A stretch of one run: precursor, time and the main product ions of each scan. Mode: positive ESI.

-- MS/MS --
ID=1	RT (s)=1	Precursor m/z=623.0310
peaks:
540.005   999
623.031   879
477.986   497
393.970   332
558.019   303
413.976   175
415.970   164
475.997   158
478.033   144
457.971   140
287.948   135
291.940   123
416.955   118
247.929   109
289.938   106
492.918   98
559.023   98
244.927   96
330.034   96
373.923   93
414.966   89
447.903   89
558.109   87
255.025   86
269.938   85
331.956   85
342.872   85
371.974   82
395.969   82
245.937   81
456.990   79
541.009   77
621.023   73
349.965   67
351.961   65
329.954   63

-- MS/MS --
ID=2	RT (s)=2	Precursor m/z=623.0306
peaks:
623.030   999
540.009   811
477.984   440
475.991   283
393.974   274
541.008   221
458.003   209
558.016   192
331.957   175
351.961   138
290.927   130
455.984   130
289.940   129
269.938   118
349.962   118
371.964   118
352.941   115
329.953   114
333.944   107
245.936   99
414.969   99
311.948   98
413.976   95
415.974   95
271.105   92
424.465   92
381.810   90
378.952   88
578.573   86
311.001   85
477.801   85
224.965   84
267.950   84
309.949   84
315.730   84
395.959   83

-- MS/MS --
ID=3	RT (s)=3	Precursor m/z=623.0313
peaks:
623.032   999
540.005   789
477.991   364
558.013   348
415.976   230
455.982   202
331.955   200
413.978   187
541.011   157
329.954   148
560.024   146
476.995   137
475.993   124
351.956   120
349.959   116
393.968   116
287.944   115
274.964   104
190.928   98
245.935   97
495.999   97
559.014   96
353.951   90
333.959   88
185.956   86
291.938   79
416.988   79
206.971   78
621.036   77
99.996   73
290.936   71
267.943   68
373.966   66
311.946   64
538.024   64
352.943   62

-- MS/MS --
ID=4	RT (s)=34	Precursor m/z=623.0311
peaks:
540.008   999
623.031   980
558.014   636
455.983   452
477.990   437
393.968   299
475.991   282
331.953   250
541.008   214
478.991   196
413.976   188
247.940   177
186.963   166
353.959   154
274.931   153
372.951   142
415.972   134
287.951   117
470.490   116
494.008   113
289.942   112
559.019   109
147.004   108
480.848   108
241.950   105
334.941   102
391.971   101
614.679   98
614.102   95
206.979   94
230.977   94
228.172   93
561.092   93
398.901   91
209.941   90
200.173   89

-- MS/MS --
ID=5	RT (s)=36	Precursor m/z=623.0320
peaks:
540.004   999
623.030   976
477.984   644
393.966   469
558.019   300
415.968   275
456.038   210
413.982   208
496.008   198
333.950   186
272.931   184
541.006   182
455.998   172
475.995   162
395.961   152
310.990   138
478.986   135
411.968   124
268.936   121
369.420   116
486.812   116
233.024   114
232.923   113
353.949   94
457.991   90
559.020   90
290.004   87
352.943   85
288.921   80
331.952   80
332.948   78
371.973   78
494.003   78
267.944   75
354.930   75
269.937   72

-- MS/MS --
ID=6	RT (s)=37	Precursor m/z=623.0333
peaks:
540.007   999
623.028   873
475.990   530
477.990   500
558.017   435
455.984   240
393.970   200
413.968   192
478.990   177
292.921   161
331.954   155
289.942   152
415.976   144
351.959   139
352.028   131
290.925   129
395.967   125
147.996   112
500.703   109
594.425   107
343.414   102
254.926   100
290.004   99
309.953   99
391.968   99
252.953   97
307.948   96
248.977   94
457.979   94
459.884   94
232.920   91
602.018   91
238.916   89
541.002   87
331.003   86
354.942   84

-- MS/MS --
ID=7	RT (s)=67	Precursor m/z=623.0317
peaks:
623.033   999
540.005   708
558.019   554
415.968   443
475.993   424
477.988   411
455.986   347
413.976   246
478.988   197
289.946   195
457.973   168
331.953   162
269.938   129
207.984   117
559.033   113
290.926   109
412.000   107
353.953   104
541.019   101
393.967   100
412.417   98
313.956   96
434.960   96
561.068   96
128.894   94
379.440   94
247.951   93
514.466   93
602.053   93
229.963   91
375.963   90
537.722   90
540.102   90
195.095   88
191.965   87
457.023   87

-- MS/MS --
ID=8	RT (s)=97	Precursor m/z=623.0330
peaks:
623.032   999
477.991   780
540.004   682
558.020   344
455.993   229
351.962   218
269.932   163
559.028   162
329.948   152
478.974   150
456.035   148
475.994   148
393.975   146
353.957   133
331.954   132
457.994   129
309.943   123
289.947   109
413.980   109
250.921   103
349.971   103
241.796   102
537.188   102
537.995   100
547.312   99
540.984   97
168.014   96
416.954   96
503.180   96
374.928   90
307.962   89
487.190   89
498.980   89
558.116   89
477.876   87
543.959   87

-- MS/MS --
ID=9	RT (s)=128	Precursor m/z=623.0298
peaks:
623.033   999
540.005   624
477.984   260
558.015   222
455.988   216
475.989   190
541.006   139
329.960   135
290.931   127
351.964   121
291.937   116
393.973   116
311.943   114
415.975   113
457.986   109
476.989   105
413.977   104
290.012   96
287.997   92
331.947   90
353.951   89
416.966   89
433.974   86
576.719   86
333.003   85
354.936   85
411.985   81
274.925   80
394.993   80
279.728   78
349.960   78
558.097   78
227.141   77
254.939   77
414.947   77
478.987   77

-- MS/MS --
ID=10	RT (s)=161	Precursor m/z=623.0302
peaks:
623.030   999
540.010   828
477.984   494
558.016   325
455.990   254
496.003   185
274.937   173
393.971   163
413.973   159
311.951   152
541.004   141
457.982   139
351.860   118
416.986   117
204.978   115
478.154   115
546.855   113
99.994   112
415.973   112
210.916   110
151.010   107
579.616   107
542.018   105
168.003   103
285.741   103
335.063   103
212.923   102
290.929   100
351.946   100
478.982   100
245.939   98
292.940   98
324.654   98
458.942   98
412.991   97
176.025   95

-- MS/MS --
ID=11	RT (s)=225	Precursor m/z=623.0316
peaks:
623.031   999
540.009   674
558.018   287
475.994   271
541.015   254
415.978   204
477.994   186
393.966   153
331.952   132
311.001   129
352.025   125
353.954   125
352.938   119
455.982   110
456.013   110
267.280   101
390.411   96
509.074   94
248.909   90
413.971   90
373.969   89
601.903   88
164.959   87
386.888   82
285.954   80
433.991   80
618.807   78
208.966   76
474.934   76
290.927   75
429.061   75
467.340   75
351.963   73
391.964   73
414.014   73
395.968   71

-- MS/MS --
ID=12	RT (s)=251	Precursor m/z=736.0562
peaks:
644.012   999
115.035   128
112.037   118
396.879   112
645.031   110
348.873   100
452.869   98
423.839   96
553.023   92
373.931   90
541.809   88
303.219   86
570.867   86
641.989   86
246.991   84
252.801   80
479.842   80
360.855   78
496.815   78
436.907   76
506.919   76
628.003   76
424.674   72
517.957   72
645.378   72
658.855   70
547.879   68
534.854   66
385.169   64
293.795   62
510.928   62
449.777   60
648.467   60
456.790   58
534.932   58
540.871   58

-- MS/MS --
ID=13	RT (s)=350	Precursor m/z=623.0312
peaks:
540.002   999
623.033   803
477.990   287
455.989   277
393.972   258
558.013   235
413.976   223
415.971   190
621.262   161
213.261   151
288.018   149
539.134   149
539.914   149
287.974   134
245.940   132
424.318   132
243.944   130
540.070   128
620.747   126
111.970   124
270.932   124
414.969   124
335.929   122
336.954   122
391.972   122
392.315   122
421.118   122
457.983   122
371.963   120
292.916   118
326.976   118
412.979   118
541.008   118
248.995   116
152.929   114
286.936   114

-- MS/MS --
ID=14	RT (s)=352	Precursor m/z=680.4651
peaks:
680.467   999
622.025   471
348.980   419
678.407   406
164.992   361
467.163   354
497.076   329
544.900   329
178.935   322
609.279   316
631.774   316
131.003   309
590.946   309
362.893   297
292.855   277
416.922   271
472.913   251
588.947   245
628.960   226
676.131   226
413.265   206
571.870   206
577.001   206
456.998   187
517.785   180
678.314   180
544.139   148

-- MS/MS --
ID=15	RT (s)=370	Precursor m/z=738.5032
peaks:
738.508   999
644.011   459
577.522   308
117.098   255
367.917   221
176.067   194
229.066   178
392.023   174
645.085   174
185.038   171
419.004   164
587.077   164
360.157   161
645.013   161
651.904   158
508.994   154
720.979   154
478.293   151
697.002   151
480.953   148
622.035   144
164.005   141
164.038   141
184.066   137
341.108   137
413.161   134
574.269   134
643.259   134
176.035   131
176.109   131
342.211   127
584.994   124
625.003   117
610.979   114
703.446   114
622.288   111

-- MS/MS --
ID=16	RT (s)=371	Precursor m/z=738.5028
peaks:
738.512   999
644.010   497
235.958   403
609.114   348
332.155   320
528.968   287
309.817   270
158.901   265
465.186   254
588.200   254
182.073   248
708.702   248
254.825   243
483.927   243
585.056   237
644.990   237
166.056   232
507.546   221
439.188   215
605.029   210
100.951   204
464.209   199
629.709   193
697.480   188
735.565   188
472.762   177
683.003   177
335.005   171
700.086   171
324.257   166
695.466   166
370.997   160
484.885   155
524.821   155
601.514   149
413.787   143

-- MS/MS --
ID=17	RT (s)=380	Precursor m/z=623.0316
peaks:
623.030   999
540.005   522
475.995   353
477.986   318
558.014   292
413.974   269
331.952   245
289.942   211
455.987   174
602.024   149
349.967   147
415.966   142
272.934   117
128.998   115
463.018   115
314.943   113
169.025   112
205.088   112
227.012   112
301.773   112
371.966   112
398.885   112
541.019   112
234.151   110
304.129   110
204.971   108
284.929   106
292.957   106
560.003   106
434.977   103
271.924   98
243.272   96
250.021   96
250.920   96
290.926   96
308.960   96

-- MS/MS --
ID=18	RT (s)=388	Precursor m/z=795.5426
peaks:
795.539   999
134.105   114
793.592   109
319.230   103
343.031   96
763.921   96
117.087   94
635.974   91
115.074   89
704.965   87
280.850   82
435.131   80
366.949   78
275.021   77
552.593   77
577.500   77
644.762   71
791.544   71
153.005   69
549.308   69
413.304   66
559.037   66
574.721   66
274.138   62
349.266   61
593.002   59
610.787   59
747.071   59
518.536   55
626.062   55
530.203   52
655.548   52
540.284   48
781.026   48
630.616   46
596.468   45

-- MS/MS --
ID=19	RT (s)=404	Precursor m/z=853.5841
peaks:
853.586   999
175.127   286
171.112   166
124.083   160
807.996   134
117.091   129
274.971   129
765.053   127
456.977   124
184.069   122
151.003   120
234.179   120
367.162   120
503.960   117
795.609   113
800.872   110
711.010   106
518.903   103
806.010   101
522.709   98
717.966   98
148.045   96
770.169   94
809.027   94
819.447   94
118.977   91
239.234   91
630.996   91
814.436   91
440.805   89
497.076   87
594.954   87
648.776   87
734.276   87
563.383   84
262.946   82

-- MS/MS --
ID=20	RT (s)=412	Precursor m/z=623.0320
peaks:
540.006   999
623.028   896
558.015   439
478.995   425
477.995   379
475.995   368
415.971   358
455.989   329
186.963   287
329.960   287
393.969   283
601.259   269
418.711   251
327.958   237
531.632   237
229.984   230
513.303   230
82.948   213
247.923   213
331.956   209
620.935   209
333.006   202
476.040   202
264.275   198
350.955   198
583.576   195
125.988   191
315.285   191
621.083   191
343.123   184
372.959   184
557.735   184
363.810   181
397.981   181
334.979   177
387.361   177

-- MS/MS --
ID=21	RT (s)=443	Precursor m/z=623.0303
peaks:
540.004   999
623.032   977
475.993   534
558.013   399
248.979   363
371.977   279
290.929   248
541.007   201
455.986   196
415.980   189
269.932   184
393.973   165
155.011   163
184.979   154
247.938   154
285.960   154
477.987   149
395.023   146
141.875   144
264.265   144
458.984   144
197.881   142
559.032   135
308.995   130
375.944   130
396.950   130
206.971   128
291.984   128
294.930   128
308.939   128
455.945   128
280.190   125
425.389   125
274.958   123
354.277   123
581.541   123

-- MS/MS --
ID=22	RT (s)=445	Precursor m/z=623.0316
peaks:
540.006   999
623.032   719
477.987   473
558.012   265
393.973   230
415.969   212
457.995   210
351.959   202
602.038   185
309.953   162
373.005   160
333.949   150
619.333   146
264.258   140
476.001   140
411.969   134
540.081   132
620.484   132
193.002   127
224.986   127
147.958   125
391.205   125
590.332   125
384.725   123
385.173   121
477.263   121
420.979   119
290.977   115
331.958   115
311.976   113
478.962   111
539.618   111
209.967   109
253.918   109
269.937   109
289.944   109

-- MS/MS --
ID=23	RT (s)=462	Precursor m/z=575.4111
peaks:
575.410   999
183.115   173
379.134   124
380.320   116
321.232   112
369.031   110
129.124   108
434.413   108
239.230   104
283.260   104
343.222   94
327.188   88
184.071   77
369.371   73
321.278   63
370.674   63
571.955   63
335.212   59
445.336   51

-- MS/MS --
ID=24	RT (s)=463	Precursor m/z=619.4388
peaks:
619.438   999
540.003   795
558.006   795
476.004   587
540.999   412
413.971   393
220.276   335
207.028   330
352.032   330
248.252   310
527.400   306
313.949   301
445.919   301
242.287   291
352.950   281
416.959   281
248.981   271
329.959   267
393.976   262
423.053   262
125.990   252
177.015   247
353.951   247
252.270   242
368.882   242
458.031   242
274.938   238
455.984   238
264.267   233
313.209   228
285.137   223
479.001   223
319.169   218
592.522   218
309.950   213
331.966   213

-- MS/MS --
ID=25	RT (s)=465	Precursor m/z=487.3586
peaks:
487.357   999
379.065   186
219.091   167
228.987   163
255.228   146
196.204   142
137.042   128
429.274   128
468.229   118
485.352   114
231.085   109
249.079   109
347.166   105
263.113   100
369.244   98
373.251   95
189.045   91
296.831   77
429.324   77
375.177   74
369.370   65
371.159   58

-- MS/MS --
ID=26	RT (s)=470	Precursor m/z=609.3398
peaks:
609.340   999
184.075   412
425.402   109
339.290   81
590.460   75
607.393   74
548.330   72
565.253   72
373.201   67
185.079   65
198.859   65
550.049   65
125.001   64
249.042   64
591.443   64
396.737   60
256.815   59
340.099   59
395.313   59
207.108   57
299.299   57
530.560   57
365.161   56
407.202   56
412.837   56
468.054   56
317.201   55
562.402   51
563.237   51
602.113   51
104.108   50
346.871   50
153.050   48
607.481   46
358.059   44
300.297   43

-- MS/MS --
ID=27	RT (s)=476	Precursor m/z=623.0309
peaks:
540.004   999
623.031   973
455.985   570
393.965   503
475.997   429
477.987   377
413.975   351
558.022   311
619.432   307
309.950   289
252.258   270
184.071   263
395.975   259
620.478   244
621.464   244
250.949   240
537.994   233
559.027   233
607.475   233
311.951   229
414.033   226
233.154   218
354.945   218
164.961   215
364.360   215
135.983   211
353.047   211
415.963   211
479.003   211
264.267   207
268.991   204
478.962   204
235.131   196
237.049   196
268.929   196
349.976   196

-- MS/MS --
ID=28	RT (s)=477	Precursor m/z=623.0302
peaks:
623.030   999
540.006   577
475.996   331
541.019   257
477.999   218
455.987   216
291.930   167
558.020   160
619.365   141
247.945   136
409.773   134
266.873   130
333.950   130
264.272   128
317.215   117
439.407   117
289.939   114
393.970   114
186.965   106
460.442   106
553.874   106
620.449   106
351.968   104
316.943   102
266.841   99
336.946   97
135.110   95
204.971   95
274.938   95
588.301   95
589.391   95
250.934   93
252.261   93
312.918   93
352.965   93
371.965   93

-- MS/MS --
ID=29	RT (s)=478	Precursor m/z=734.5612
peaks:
184.073   999
185.077   133
156.074   123
441.239   121
636.435   119
367.269   116
483.232   110
124.999   108
425.416   108
104.115   106
247.072   102
341.302   99
589.516   99
86.099   97
277.220   97
591.530   93
631.455   93
311.253   91
674.524   91
260.161   89
324.303   89
409.286   87
358.262   85
125.128   83
592.525   82
593.316   82
731.424   82
439.079   76
439.220   72
493.387   72
591.598   72
597.486   68
599.510   68
269.177   63
541.360   63
381.309   61

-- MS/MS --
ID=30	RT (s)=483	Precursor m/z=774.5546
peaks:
184.073   999
264.271   235
772.560   133
315.197   125
425.133   125
614.620   125
185.079   120
186.081   120
339.282   120
451.318   116
774.566   112
173.112   110
195.000   104
183.829   102
252.258   102
589.478   102
592.583   100
759.576   100
313.287   98
605.566   96
631.556   96
89.876   92
221.139   88
254.825   88
506.235   88
629.534   88
225.052   86
370.380   86
431.266   86
661.603   86
708.458   86
159.119   84
261.169   84
316.964   84
693.679   80
602.528   76

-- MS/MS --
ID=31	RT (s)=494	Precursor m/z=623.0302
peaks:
540.006   999
623.032   731
264.267   265
477.989   242
619.448   185
558.024   182
393.969   180
268.984   173
289.938   171
351.969   171
408.787   164
123.005   152
269.983   145
245.173   143
395.977   141
235.741   138
479.049   138
367.981   131
413.970   131
331.954   127
415.972   127
476.988   127
559.031   125
489.174   122
303.703   120
329.956   120
540.153   120
620.374   120
265.945   118
308.020   118
310.117   118
327.213   118
475.985   118
204.968   115
255.994   115
283.273   113

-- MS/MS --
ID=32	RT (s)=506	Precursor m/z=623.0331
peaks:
623.032   999
477.990   987
540.008   811
558.013   513
478.999   442
494.000   376
289.944   368
475.989   360
393.972   349
264.274   345
413.977   325
540.999   286
439.413   282
103.075   266
584.633   263
415.975   255
277.058   247
257.137   239
327.026   239
332.950   239
227.066   227
244.987   227
291.951   227
540.056   227
95.089   223
414.974   223
315.190   219
589.638   219
290.936   215
484.858   215
182.968   212
227.987   212
290.005   212
184.080   208
300.135   208
255.060   204

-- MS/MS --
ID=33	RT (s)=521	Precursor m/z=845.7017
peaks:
184.074   999
662.609   127
808.008   116
95.087   106
155.167   89
661.612   88
157.122   83
726.564   82
338.101   81
265.259   75
375.902   75
193.842   74
312.306   73
184.109   72
124.999   70
307.983   70
603.524   69
674.608   68
135.004   66
183.121   65
541.754   65
248.753   63
387.287   62
757.386   62
265.984   61
261.176   60
550.160   60
277.217   57
395.340   57
666.644   57
752.536   57
185.076   56
627.530   56
126.053   55
174.969   55
264.266   55

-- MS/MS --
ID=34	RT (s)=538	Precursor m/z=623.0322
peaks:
623.023   999
540.005   552
264.268   535
455.984   242
541.002   229
282.275   207
265.269   199
393.955   196
477.987   192
265.324   175
558.014   175
388.842   151
95.087   149
309.954   140
457.971   130
205.136   127
141.003   125
140.063   123
340.360   123
133.098   121
336.958   121
351.960   121
387.232   116
416.972   116
475.987   116
486.229   116
291.931   114
308.674   114
91.957   112
289.944   112
460.226   112
465.289   112
105.983   110
125.988   110
253.276   110
312.043   110

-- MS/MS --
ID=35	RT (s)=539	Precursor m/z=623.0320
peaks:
540.009   999
264.268   977
623.031   814
477.984   666
558.014   644
393.971   529
265.270   348
187.949   303
109.104   274
333.021   270
191.035   259
362.349   259
415.979   259
416.964   255
366.135   252
131.056   248
193.008   248
351.964   248
558.990   248
229.945   244
495.009   237
192.188   233
252.269   233
184.083   229
188.011   229
252.301   229
332.931   229
245.938   226
253.276   226
292.920   226
383.950   226
475.995   222
541.022   222
155.876   218
372.944   218
114.043   215

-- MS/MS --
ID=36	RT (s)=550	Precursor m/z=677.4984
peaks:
663.454   999
117.091   649
175.131   353
577.519   302
184.075   296
233.175   274
664.452   274
607.387   262
367.266   220
248.004   217
551.325   217
537.495   215
186.081   186
578.521   186
215.876   183
282.294   183
535.474   183
641.616   183
108.040   172
399.235   172
99.087   169
163.067   169
607.500   169
536.488   161
111.079   158
424.162   158
535.608   155
561.497   155
591.192   155
512.173   152
164.158   150
275.212   150
299.275   150
406.328   150
291.213   141
335.838   141

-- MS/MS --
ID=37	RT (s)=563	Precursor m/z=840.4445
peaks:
184.072   999
642.614   255
185.077   250
305.986   235
482.262   217
837.680   207
227.910   194
96.045   187
577.515   187
662.652   179
783.628   174
288.963   169
540.173   169
484.159   164
630.467   154
267.286   151
823.432   151
770.573   146
786.742   146
203.179   144
261.173   144
837.545   144
837.786   141
566.205   139
604.535   139
380.386   136
427.021   136
494.164   136
656.806   136
284.936   134
467.147   134
538.165   131
178.127   129
466.133   129
476.170   129
698.620   129

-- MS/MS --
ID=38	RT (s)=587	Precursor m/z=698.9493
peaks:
184.073   999
698.950   103
200.119   68
603.530   65
87.044   64
229.139   63
561.485   61
233.175   54
319.219   52
261.168   45
201.119   44
185.119   41

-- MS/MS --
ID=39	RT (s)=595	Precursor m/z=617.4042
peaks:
615.574   999
617.402   806
157.122   762
139.111   657
434.986   639
264.175   614
397.374   605
342.336   579
115.077   561
206.137   561
264.266   552
195.148   535
215.173   535
140.058   508
396.349   500
395.850   491
574.383   482
604.598   482
614.497   482
264.828   473
265.277   473
336.319   464
585.393   456
216.159   447
246.835   438
280.267   438
300.835   438
452.425   438
117.096   430
149.130   430
177.113   412
145.082   394
175.132   394
490.301   394
204.135   386
559.286   386

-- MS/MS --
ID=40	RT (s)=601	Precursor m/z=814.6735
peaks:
184.074   999
264.267   132
616.595   106
87.043   84
617.608   80
282.285   77
184.099   75
634.611   74
252.264   59
139.147   57
796.664   53
253.270   51
109.105   50

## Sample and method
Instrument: maXis
Sample: run type: blank
Dataset: CF Strains ASM Media
